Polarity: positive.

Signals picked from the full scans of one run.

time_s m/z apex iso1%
1058 651.661 3.3e1 -
1058 430.913 2.8e1 -
1058 685.439 2.5e1 -
1058 703.683 2.4e1 -
1058 700.690 2.0e1 -
1058 583.506 1.7e1 -
1058 498.910 1.7e1 -
1058 746.743 1.5e1 -
1058 596.609 6.4e1 -
1058 662.652 5.3e1 -
1058 630.589 4.8e1 -
1058 719.561 3.2e1 -
1058 573.514 3.1e1 -
1059 534.509 4.2e1 -
1059 591.570 3.4e1 -
1059 716.711 2.9e1 -
1059 718.721 2.7e1 -
1059 557.480 2.4e1 -
1059 518.481 2.1e1 -
1059 653.677 2.0e1 -
1059 469.927 1.7e1 -
1059 648.633 6.3e1 -
1059 588.550 5.4e1 -
1059 577.538 4.5e1 -
1059 430.920 3.3e1 -
1059 670.635 3.1e1 -
1059 217.111 2.6e1 -
1059 959.580 2.6e1 -
1059 677.667 2.6e1 -
1059 539.541 2.5e1 -
1059 751.535 2.5e1 -
1059 612.551 2.4e1 -
1059 747.587 1.6e1 -
1060 607.601 4.5e1 -
1060 587.515 3.2e1 -
1060 625.667 2.7e1 -
1060 694.496 2.5e1 -
1060 135.006 1.5e1 -
1060 466.427 1.4e1 -
1060 590.561 6.2e1 -
1060 624.639 5.4e1 -
1060 574.524 3.7e1 -
1060 640.586 3.3e1 -
1060 615.559 3.0e1 -
1060 960.622 3.0e1 -
1060 659.641 2.8e1 -
1060 545.481 2.7e1 -
1060 498.509 2.0e1 -
1060 734.763 1.8e1 -
1060 732.741 1.7e1 -
1061 610.627 6.2e1 -
1061 602.569 5.4e1 -
1061 559.506 3.0e1 -
1061 579.567 4.3e1 -
1061 540.556 4.3e1 -
1061 637.650 3.6e1 -
1061 940.620 2.7e1 -
1061 570.604 2.5e1 -
1061 514.541 1.5e1 -
1061 556.455 1.5e1 -
1062 662.654 5.7e1 -
1062 593.581 4.9e1 -
1062 595.609 3.5e1 -
1062 631.596 3.3e1 -
1062 651.635 3.2e1 -
1062 706.715 2.3e1 -
1062 693.723 1.6e1 -
1062 543.478 1.4e1 -
1062 632.613 6.0e1 -
1062 538.540 5.3e1 -
1062 638.657 4.9e1 -
1062 591.564 4.4e1 -
1062 534.501 3.8e1 -
1062 551.525 3.6e1 -
1062 539.532 3.2e1 -
1062 129.994 2.3e1 -
1062 486.268 1.7e1 -
1062 685.645 1.6e1 -
1063 616.579 5.3e1 -
1063 650.659 5.1e1 -
1063 621.614 4.6e1 -
1063 522.506 3.7e1 -
1063 700.658 2.6e1 -
1063 518.469 2.0e1 -
1063 665.428 1.3e1 -
1063 646.627 6.1e1 -
1063 660.642 5.5e1 -
1063 568.578 5.4e1 -
1063 550.539 5.2e1 -
1063 658.620 4.8e1 -
1063 605.569 4.6e1 -
1063 536.521 4.5e1 -
1063 563.529 4.5e1 -
1063 601.539 3.7e1 -
1063 600.551 3.3e1 -
1063 656.613 2.9e1 -
1063 542.563 2.5e1 -
1063 506.470 2.3e1 -
1063 641.593 1.8e1 -
1063 691.714 1.3e1 -
